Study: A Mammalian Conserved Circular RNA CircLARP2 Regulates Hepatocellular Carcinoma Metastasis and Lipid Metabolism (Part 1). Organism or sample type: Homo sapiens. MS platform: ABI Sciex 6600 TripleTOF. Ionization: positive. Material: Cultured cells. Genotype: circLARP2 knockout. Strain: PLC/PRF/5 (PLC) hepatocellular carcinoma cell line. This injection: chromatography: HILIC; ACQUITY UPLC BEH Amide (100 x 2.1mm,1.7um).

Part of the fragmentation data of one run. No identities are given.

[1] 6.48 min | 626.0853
(171.158, 10); (389.056, 100); (389.078, 39)
(409.951, 98); (411.027, 10); (471.005, 85)
(471.044, 49); (565.003, 10); (565.023, 10)
(582.339, 10)

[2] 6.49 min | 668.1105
(97.024, 15); (97.032, 7); (136.067, 100)
(191.033, 7); (227.026, 15); (227.060, 15)
(238.029, 7); (321.053, 22); (330.044, 15)
(330.059, 37); (339.044, 30); (403.061, 15)
(515.060, 15); (668.107, 30)

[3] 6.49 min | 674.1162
(200.039, 11); (260.003, 6); (260.026, 11)
(260.039, 17); (280.099, 6); (296.068, 6)
(345.001, 6); (396.940, 17); (437.076, 76)
(437.126, 11); (497.061, 17); (497.089, 28)
(538.992, 17); (674.106, 100)

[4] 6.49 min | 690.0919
(70.063, 18); (216.007, 36); (216.016, 18)
(260.023, 36); (260.037, 18); (275.987, 36)
(276.013, 36); (280.094, 18); (437.085, 91)
(441.004, 36); (453.037, 55); (453.060, 91)
(513.047, 73); (555.037, 100)

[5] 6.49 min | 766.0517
(275.978, 13); (291.974, 26); (291.984, 13)
(377.071, 13); (513.018, 39); (513.050, 39)
(513.078, 26); (529.010, 26); (705.031, 13)
(766.040, 100)

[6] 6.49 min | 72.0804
(56.050, 33); (72.082, 100)

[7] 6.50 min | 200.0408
(98.972, 50); (117.948, 50); (129.094, 50)
(129.104, 50); (137.074, 100); (137.085, 50)

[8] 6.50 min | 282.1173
(57.030, 33); (58.066, 33); (74.058, 33)
(86.063, 67); (87.040, 33); (88.038, 33)
(97.023, 33); (98.057, 67); (102.047, 33)
(104.108, 67); (120.065, 67); (150.078, 67)
(156.062, 67); (246.083, 100)

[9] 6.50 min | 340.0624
(59.058, 19); (92.015, 38); (116.020, 38)
(122.026, 38); (130.047, 19); (131.043, 19)
(144.008, 19); (151.981, 19); (162.021, 100)
(164.036, 38); (177.020, 38); (177.039, 75)
(200.035, 38); (235.025, 38)

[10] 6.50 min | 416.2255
(70.063, 33); (101.067, 33); (111.039, 33)
(112.083, 33); (114.051, 33); (129.051, 33)
(131.083, 33); (158.098, 33); (175.116, 67)
(214.109, 33); (226.110, 33); (269.106, 67)
(269.129, 100); (286.150, 100)

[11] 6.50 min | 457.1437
(104.104, 46); (123.050, 11); (143.019, 11)
(198.971, 34); (198.983, 11); (200.039, 11)
(220.057, 11); (221.017, 70); (243.087, 23)
(260.017, 11); (260.030, 11); (280.099, 100)
(358.124, 11)

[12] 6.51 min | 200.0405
(72.082, 33); (98.970, 100); (129.101, 33)
